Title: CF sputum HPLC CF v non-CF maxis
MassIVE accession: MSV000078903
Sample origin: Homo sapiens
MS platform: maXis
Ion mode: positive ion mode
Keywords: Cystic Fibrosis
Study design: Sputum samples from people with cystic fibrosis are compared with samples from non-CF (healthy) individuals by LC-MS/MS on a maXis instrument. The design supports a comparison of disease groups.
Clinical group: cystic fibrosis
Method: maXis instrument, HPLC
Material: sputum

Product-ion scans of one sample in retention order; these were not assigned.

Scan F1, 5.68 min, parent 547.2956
vs, >50%: 115.088 / 129.101 / 172.107 / 204.135 / 215.117 / 504.276 / 530.257
s, 20-50%: 147.114 / 169.059 / 186.086 / 186.123 / 283.139 / 301.151
m, 5-20%: 113.071 / 173.112 / 187.071 / 198.088 / 205.137 / 265.125 / 326.151 / 375.237 / 401.213 / 486.264 / 487.264 / 494.235 / 505.268 / 512.246 / 531.262

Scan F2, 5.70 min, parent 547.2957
vs, >50%: 204.134
s, 20-50%: 115.087 / 129.102 / 172.109 / 301.150 / 504.277 / 530.257
m, 5-20%: 113.070 / 139.088 / 147.113 / 158.094 / 169.059 / 186.122 / 205.135 / 215.115 / 255.108 / 272.132 / 283.143 / 318.208 / 326.145 / 340.160 / 344.199 / 358.177 / 375.229 / 403.199 / 486.263 / 505.278 / 531.259

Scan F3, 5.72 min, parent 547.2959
vs, >50%: 172.107 / 204.134
s, 20-50%: 113.071 / 115.087 / 129.105 / 169.060 / 173.108 / 186.084 / 215.114 / 283.142 / 301.150 / 302.151 / 327.134 / 504.277 / 530.256 / 531.266
m, 5-20%: 112.040 / 138.056 / 147.114 / 205.136 / 256.115 / 265.131 / 340.162 / 344.190 / 402.217 / 418.236 / 486.268 / 507.282

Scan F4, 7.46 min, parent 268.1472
vs, >50%: 137.046
m, 5-20%: 70.979 / 107.085 / 110.035 / 110.072 / 119.036 / 121.101 / 129.066 / 129.098 / 132.104 / 138.048 / 139.053 / 142.055 / 150.057 / 152.970 / 165.021 / 187.008 / 188.881 / 218.040
w, <5%: 148.002 / 196.980

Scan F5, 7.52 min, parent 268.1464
vs, >50%: 137.046
m, 5-20%: 94.039 / 110.033 / 112.925 / 119.037 / 132.104 / 136.063 / 137.002 / 138.048 / 140.081 / 140.105 / 145.057 / 146.059 / 146.153 / 155.970 / 165.021 / 169.128 / 200.978 / 208.868 / 212.086 / 240.842
w, <5%: 100.952 / 137.080 / 138.111 / 172.918 / 196.980 / 243.890

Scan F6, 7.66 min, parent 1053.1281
vs, >50%: 132.103 / 922.012
m, 5-20%: 70.887 / 923.025 / 924.017

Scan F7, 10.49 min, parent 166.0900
vs, >50%: 103.054 / 120.081
s, 20-50%: 93.070
m, 5-20%: 58.966 / 91.054 / 102.046 / 104.058 / 107.050 / 118.065 / 118.972 / 119.073 / 121.081 / 121.951 / 127.975

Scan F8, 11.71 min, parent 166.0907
vs, >50%: 103.054 / 120.082
m, 5-20%: 91.055 / 102.050 / 104.058 / 119.068 / 121.084
w, <5%: 62.892 / 92.058 / 92.965 / 93.069 / 94.067 / 105.066 / 107.055 / 115.003 / 117.061 / 120.026 / 124.068 / 130.936 / 132.083 / 141.017

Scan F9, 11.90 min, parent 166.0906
vs, >50%: 103.055 / 120.081
s, 20-50%: 104.058 / 121.083
m, 5-20%: 91.054 / 93.068 / 102.058 / 103.926 / 118.063 / 119.974
w, <5%: 67.937 / 105.060 / 108.064 / 116.966 / 118.946 / 119.072 / 128.967 / 129.892

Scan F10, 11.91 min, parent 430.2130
vs, >50%: 110.071 / 136.076 / 182.083
s, 20-50%: 113.072 / 165.055 / 184.086 / 193.099 / 239.107 / 267.107
m, 5-20%: 111.073 / 137.082 / 167.089 / 176.083 / 183.081 / 231.124 / 240.104 / 266.099 / 268.108 / 280.143 / 289.812 / 335.168 / 361.166 / 370.659 / 375.214 / 377.190 / 380.173 / 396.203 / 424.710

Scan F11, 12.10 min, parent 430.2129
vs, >50%: 110.071 / 136.075 / 182.081
s, 20-50%: 113.070 / 165.054 / 193.097 / 239.107 / 267.110
m, 5-20%: 119.046 / 137.078 / 179.099 / 183.084 / 185.078 / 225.099 / 231.121 / 232.125 / 240.114 / 249.100 / 252.149 / 268.108 / 281.036 / 321.168 / 326.136 / 329.825 / 365.156 / 369.683 / 395.205 / 403.878

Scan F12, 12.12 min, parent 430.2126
vs, >50%: 110.071 / 136.076
s, 20-50%: 182.081 / 239.105 / 267.110
m, 5-20%: 109.077 / 111.075 / 113.070 / 137.081 / 165.056 / 183.083 / 193.098 / 194.096 / 231.131 / 233.120 / 252.148 / 258.130 / 280.118 / 284.134 / 296.878 / 335.165 / 339.169 / 344.171 / 357.171 / 365.185 / 371.162 / 416.866 / 425.864
